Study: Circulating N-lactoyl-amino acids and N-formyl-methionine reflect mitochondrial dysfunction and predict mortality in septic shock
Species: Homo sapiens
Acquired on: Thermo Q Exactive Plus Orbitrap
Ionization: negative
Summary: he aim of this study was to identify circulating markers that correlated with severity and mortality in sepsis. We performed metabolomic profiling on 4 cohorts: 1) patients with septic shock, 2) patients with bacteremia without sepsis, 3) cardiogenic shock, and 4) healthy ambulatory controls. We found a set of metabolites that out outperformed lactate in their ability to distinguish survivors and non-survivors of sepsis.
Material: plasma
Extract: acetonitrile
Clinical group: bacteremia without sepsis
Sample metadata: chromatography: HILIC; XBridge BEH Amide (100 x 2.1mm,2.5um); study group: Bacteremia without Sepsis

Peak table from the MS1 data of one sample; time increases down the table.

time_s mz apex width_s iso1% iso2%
340 95.986 1.4e5 6 - -
340 253.984 1.4e5 5 - -
340 72.970 8.4e4 5 - -
340 254.891 8.1e4 7 - -
340 84.009 8.1e4 5 - -
340 134.047 6.3e4 28 - -
340 293.176 5.6e4 6 - -
340 164.072 4.0e4 5 - -
341 94.981 6.0e5 6 - -
341 105.019 5.0e5 6 - -
341 117.019 4.8e5 6 - -
341 138.020 5.9e4 27 - -
342 127.051 7.3e5 6 - -
342 182.032 7.2e5 7 - -
342 336.971 5.3e5 3 - -
342 99.045 6.1e4 5 - -
343 171.028 5.7e5 37 - -
343 179.038 4.5e5 6 - -
343 426.961 2.9e5 5 - -
343 212.065 2.5e5 6 - -
345 282.057 7.4e5 6 - -
345 364.060 5.5e5 6 - -
345 442.993 5.3e5 7 - -
346 731.013 7.2e5 8 - -
346 238.031 6.8e5 6 - -
346 362.033 2.3e5 6 - -
346 836.976 1.8e5 11 - -
346 116.024 1.7e5 6 - -
346 142.076 1.6e5 6 - -
347 484.040 7.5e5 6 - -
347 566.043 4.7e5 6 - -
347 223.035 3.6e5 17 - -
347 732.055 3.6e5 6 - -
347 672.971 3.4e5 8 - -
347 754.973 3.4e5 8 - -
347 362.982 3.3e5 17 - -
347 292.011 2.9e5 11 - -
347 648.046 2.9e5 5 - -
347 97.027 2.5e5 13 - -
347 664.983 1.6e5 8 - -
347 884.957 1.4e5 6 - -
348 141.006 7.5e5 18 - -
348 223.031 7.0e5 11 - -
348 387.006 6.0e5 5 - -
348 141.039 5.7e5 8 - -
348 537.017 5.7e5 32 - -
348 717.044 5.7e5 17 - -
348 862.003 5.5e5 10 - -
348 619.020 3.6e5 22 - -
348 106.986 3.5e5 36 - -
348 780.503 3.1e5 10 - -
348 292.003 2.0e5 17 - -
348 554.040 2.0e5 32 - -
348 345.027 1.7e5 6 - -
348 126.017 1.5e5 8 - -
348 73.002 1.5e5 10 - -
348 82.114 1.5e5 18 - -
349 155.033 3.1e5 36 - -
349 174.037 2.9e5 9 - -
349 650.013 2.5e5 10 49 -
349 453.018 1.4e5 11 - -
350 305.047 5.2e5 34 - -
350 768.020 5.1e5 15 - -
350 305.000 4.0e5 33 - -
350 891.024 3.4e5 10 - -
350 280.979 2.4e5 14 - -
350 874.486 2.3e5 7 - -
350 636.043 1.7e5 14 - -
350 891.528 1.7e5 10 - -
350 468.694 1.7e5 28 - -
350 124.998 1.4e5 20 - -
350 263.020 1.3e5 8 - -
351 798.045 7.5e5 21 30 -
351 822.006 7.0e5 13 - -
351 121.044 4.7e5 5 - -
351 686.018 4.5e5 9 - -
351 727.019 4.1e5 16 44 -
351 79.451 3.9e5 13 - -
351 809.022 3.8e5 16 - -
351 118.969 3.4e5 17 - -
351 932.026 2.6e5 13 85 -
351 135.030 2.5e5 10 - -
351 821.504 2.4e5 14 - -
351 701.023 2.2e5 22 - -
351 699.000 2.0e5 7 - -
351 927.468 1.5e5 9 127 -
351 70.451 1.2e5 29 - -
353 128.005 3.5e5 17 - -
353 386.993 3.2e5 31 - -
353 862.506 3.0e5 10 - -
353 616.020 2.5e5 18 - -
353 768.522 2.3e5 7 - -
353 117.019 2.1e5 5 - -
353 73.002 1.9e5 9 - -
353 111.020 1.3e5 21 - -
353 91.226 1.0e5 8 - -
354 141.003 5.5e5 15 - -
354 304.847 4.9e5 22 - -
354 308.031 3.3e5 34 - -
354 305.052 3.1e5 32 - -
354 661.042 3.0e5 5 - -
355 223.032 7.7e5 9 - -
355 116.972 6.9e5 26 - -
355 413.054 6.6e5 6 - -
355 331.050 6.4e5 7 - -
355 128.035 5.7e5 9 - -
355 305.203 5.5e5 11 - -
355 223.129 4.9e5 22 - -
355 495.056 4.9e5 6 - -
355 801.087 4.8e5 7 - -
355 210.050 4.4e5 5 - -
355 577.059 4.1e5 5 - -
355 390.034 3.9e5 16 - -
355 743.044 2.8e5 5 - -
355 125.036 1.3e5 5 - -
356 222.910 4.3e5 22 - -
356 850.024 4.2e5 15 - -
356 920.046 3.5e5 16 - -
356 386.774 3.1e5 32 - -
356 113.993 2.5e5 34 - -
356 126.006 1.9e5 23 - -
356 371.015 1.8e5 21 - -
356 123.956 1.4e5 21 - -
357 340.051 2.1e5 12 - -
357 176.044 2.0e5 9 - -
357 400.072 1.5e5 10 - -
358 258.047 2.9e5 13 - -
358 318.069 2.8e5 13 - -
358 122.025 2.0e5 44 - -
358 109.986 1.3e5 34 - -
359 350.045 6.0e5 7 - -
359 268.042 4.9e5 7 - -
359 599.064 3.8e5 6 - -
359 172.033 2.8e5 6 - -
359 514.051 2.6e5 9 - -
359 211.031 2.6e5 7 - -
359 681.067 2.4e5 6 - -
359 221.067 2.3e5 54 - -
359 124.047 1.0e5 7 - -
361 517.061 7.3e5 6 - -
361 432.048 4.9e5 8 - -
361 377.056 3.8e5 7 - -
361 459.059 2.8e5 7 - -
361 596.053 1.5e5 8 - -
361 208.020 1.2e5 8 - -
362 295.052 3.8e5 6 - -
362 114.020 1.9e5 18 - -
363 141.041 5.9e5 8 - -
363 319.052 5.5e5 6 - -
363 401.055 3.8e5 5 - -
363 113.036 2.3e5 12 - -
363 72.009 1.3e5 16 - -
364 193.035 7.5e5 6 - -
364 275.039 4.0e5 5 - -
364 96.009 2.0e5 53 - -
365 774.941 2.9e5 16 - -
365 524.996 1.3e5 11 - -
365 140.979 1.2e5 7 - -
366 168.028 7.2e5 5 - -
366 256.091 4.6e5 6 - -
366 332.034 4.5e5 6 - -
366 174.088 4.4e5 5 - -
366 228.049 4.2e5 7 - -
366 131.083 3.8e5 5 - -
366 332.084 2.5e5 7 - -
366 639.956 2.3e5 17 - -
366 414.037 2.2e5 8 - -
366 414.087 2.1e5 6 - -
366 496.040 1.7e5 5 - -
366 578.093 1.1e5 5 - -
366 98.974 7.1e4 8 - -
368 455.128 3.9e5 5 - -
368 102.056 1.7e5 5 - -
369 598.955 2.9e5 17 - -
369 73.002 2.1e5 7 - -
369 108.007 1.9e5 36 - -
369 730.476 1.4e5 9 - -
370 680.958 7.2e5 15 27 -
370 803.962 5.3e5 13 28 -
370 304.851 4.1e5 18 - -
370 223.132 3.7e5 10 - -
370 792.483 3.4e5 9 - -
370 387.280 2.8e5 11 - -
370 741.956 1.8e5 15 - -
370 82.114 1.7e5 9 - -
370 101.011 1.6e5 11 - -
370 720.951 1.4e5 6 - -
371 532.983 6.9e5 23 - -
371 594.990 4.6e5 10 - -
371 628.478 4.4e5 8 49 -
371 533.992 4.0e5 11 49 -
371 553.988 3.8e5 16 - -
371 81.991 3.7e5 21 - -
371 132.030 2.7e5 7 - -
371 782.958 2.0e5 11 - -
371 166.994 1.7e5 24 - -
371 292.003 1.6e5 10 - -
371 838.545 1.5e5 7 - -
371 691.194 1.4e5 32 - -
371 126.017 1.1e5 33 - -
372 778.992 6.8e5 15 - -
372 721.959 4.2e5 14 - -
372 79.451 3.7e5 9 - -
372 606.971 3.3e5 13 - -
372 920.548 2.4e5 22 - -
372 884.956 2.3e5 14 - -
372 897.945 2.3e5 21 - -
372 815.943 2.1e5 11 - -
372 587.476 2.1e5 10 - -
372 331.000 1.8e5 36 - -
372 616.019 1.4e5 8 - -
372 91.225 1.4e5 10 - -
373 142.996 7.6e5 36 - -
373 780.000 7.3e5 9 55 -
373 739.502 6.2e5 7 - -
373 873.985 5.2e5 8 - -
373 862.003 5.2e5 8 - -
373 368.977 5.0e5 21 - -
373 688.973 4.8e5 18 - -
373 534.017 4.7e5 9 - -
373 635.991 4.6e5 8 - -
373 751.482 4.4e5 10 51 -
373 809.022 3.4e5 6 - -
373 727.020 3.4e5 7 - -
373 553.013 3.1e5 13 - -
373 938.946 3.1e5 8 - -
373 729.975 3.1e5 11 - -
373 802.954 3.0e5 14 - -
373 387.275 2.7e5 29 - -
373 967.967 2.6e5 10 - -
373 966.959 2.5e5 17 - -
373 979.948 2.3e5 10 - -
373 676.994 2.2e5 7 - -
373 141.964 2.2e5 37 - -
373 453.017 2.1e5 9 - -
373 565.969 1.9e5 8 - -
373 823.010 1.8e5 13 - -
373 942.997 1.8e5 10 - -
373 117.259 1.5e5 30 - -
373 879.547 1.5e5 7 - -
373 272.013 1.5e5 30 - -
373 88.563 1.4e5 7 - -
374 832.983 7.4e5 9 81 -
374 616.497 6.9e5 7 - -
374 657.498 6.1e5 8 - -
374 914.987 5.1e5 7 - -
374 850.024 5.1e5 9 - -
374 575.495 4.5e5 6 - -
374 860.995 4.3e5 13 - -
374 76.257 3.6e5 34 - -
374 955.988 3.6e5 5 - -
374 647.972 3.5e5 14 - -
374 504.972 3.2e5 6 - -
374 73.002 3.2e5 7 - -
374 97.027 3.1e5 20 - -
374 673.028 2.8e5 11 - -
374 96.759 2.7e5 33 - -
374 763.462 2.5e5 10 68 -
374 897.508 2.5e5 32 - -
374 862.507 2.5e5 6 - -
374 874.485 2.5e5 7 - -
374 886.466 2.5e5 14 - -
374 950.928 2.3e5 20 - -
374 82.114 2.2e5 5 - -
374 856.944 2.2e5 11 - -
374 850.525 1.7e5 6 - -
374 636.494 1.5e5 7 - -
376 264.016 6.7e5 36 31 -
376 885.965 5.2e5 6 - -
376 545.973 3.3e5 17 - -
376 469.002 2.6e5 23 - -
376 845.465 2.4e5 11 132 -
376 932.025 2.2e5 7 - -
376 226.028 1.5e5 11 - -
377 450.980 5.9e5 21 - -
377 174.037 1.9e5 23 - -
377 90.019 1.1e5 36 - -
378 745.050 4.1e5 3 - -
378 118.041 2.9e5 5 - -
378 357.030 2.4e5 5 - -
378 112.052 1.4e5 24 - -
379 166.984 6.4e5 5 - -
379 118.051 6.2e5 3 - -
379 100.986 5.3e5 5 - -
379 113.025 4.8e5 9 - -
379 71.014 4.0e5 8 - -
379 621.036 3.9e5 3 39 -
379 687.009 3.1e5 5 - -
379 539.034 2.5e5 5 - -
379 733.051 2.2e5 5 - -
379 227.005 2.0e5 5 - -
379 74.024 1.9e5 18 - -
379 196.994 1.8e5 6 - -
379 113.036 1.3e5 13 - -
379 74.025 1.2e5 22 - -
379 116.072 1.0e5 21 - -
379 103.022 1.0e5 5 - -
379 283.029 8.2e4 7 - -
379 515.015 8.1e4 6 - -
380 671.077 6.6e5 5 48 35
380 693.059 6.4e5 5 52 42
380 146.046 5.0e5 6 - -
380 160.061 3.1e5 7 - -
380 457.031 2.2e5 6 - -
380 395.056 2.2e5 6 - -
380 201.026 2.1e5 8 - -
380 131.035 2.1e5 25 - -
380 431.022 1.9e5 5 35 -
380 248.974 1.4e5 21 - -
380 112.986 1.3e5 26 - -
380 78.265 1.3e5 5 - -
380 80.012 1.2e5 17 - -
380 433.012 7.7e4 5 - -
380 105.047 6.4e4 22 - -
381 135.027 2.4e5 8 - -
381 115.004 2.3e5 8 - -
381 147.030 2.2e5 13 - -
381 117.017 2.1e5 8 - -
381 351.009 2.1e5 6 - -
381 342.000 2.0e5 5 - -
381 261.073 1.9e5 6 - -
381 166.015 9.6e4 6 - -
381 391.002 8.8e4 6 - -
381 240.001 8.0e4 5 - -
381 199.007 4.4e4 17 - -
383 129.019 4.0e5 6 - -
383 164.978 1.8e5 12 - -
383 152.046 7.5e4 12 - -
383 710.970 4.4e4 6 - -
383 199.170 4.3e4 17 - -
384 100.986 6.8e5 12 - -
384 73.030 4.9e5 23 - -
384 91.030 1.8e5 17 - -
384 155.046 1.3e5 12 - -
384 114.933 9.3e4 7 - -
384 396.115 7.6e4 6 - -
384 188.939 5.8e4 10 - -
384 185.057 3.2e4 7 - -
385 204.971 4.2e5 16 - -
385 270.943 1.4e5 11 - -
385 352.946 1.3e5 11 - -
385 182.989 9.3e4 12 - -
385 127.948 7.8e4 5 - -
385 126.905 6.8e4 20 - -
385 196.983 5.2e4 10 - -
386 215.068 7.0e5 7 9 -
386 286.974 3.1e5 14 - -
386 255.060 2.6e5 7 - -
386 255.048 2.1e5 7 14 13
386 93.010 1.4e5 22 - -
386 516.952 9.6e4 7 - -
386 262.955 7.2e4 12 - -
386 392.938 7.0e4 7 - -
386 96.970 6.5e4 12 - -
386 310.935 5.5e4 9 - -
386 162.960 5.4e4 11 - -
386 474.941 5.2e4 6 - -
386 220.945 5.1e4 10 - -
386 556.944 4.2e4 6 - -
386 228.932 3.6e4 6 - -
386 680.958 3.0e4 5 - -
387 185.076 7.3e5 20 - -
387 353.149 6.9e5 16 - -
387 416.145 5.2e5 10 - -
387 85.005 4.6e5 25 - -
387 105.038 3.3e5 10 - -
387 229.094 2.7e5 13 - -
387 508.219 2.0e5 9 - -
387 285.990 1.6e5 10 - -
387 434.949 1.2e5 10 - -
387 277.042 1.0e5 7 - -
387 352.146 9.6e4 15 - -
387 335.139 9.1e4 11 - -
387 435.153 8.5e4 11 - -
387 178.072 8.0e4 10 - -
387 415.142 7.0e4 9 - -
387 171.041 5.8e4 12 - -
387 359.045 4.9e4 5 - -
387 98.949 4.7e4 18 - -
387 174.955 4.3e4 6 - -
387 499.219 4.3e4 9 - -
387 302.948 4.0e4 9 - -
387 540.913 4.0e4 6 - -
387 622.916 3.7e4 5 - -
387 384.951 3.4e4 6 - -
387 311.097 3.4e4 7 - -
387 138.020 3.3e4 16 - -
387 426.961 3.2e4 5 - -
387 122.036 3.2e4 6 - -
387 143.991 2.8e4 5 - -
389 172.958 6.1e5 7 - -
389 92.026 7.6e4 22 - -
389 344.958 4.4e4 7 - -
389 184.073 3.4e4 11 - -
389 125.036 3.3e4 14 - -
389 141.031 3.2e4 12 - -
389 84.029 3.2e4 16 - -
389 128.045 2.9e4 16 - -
390 344.006 2.3e5 7 - -
390 117.929 8.8e4 20 - -
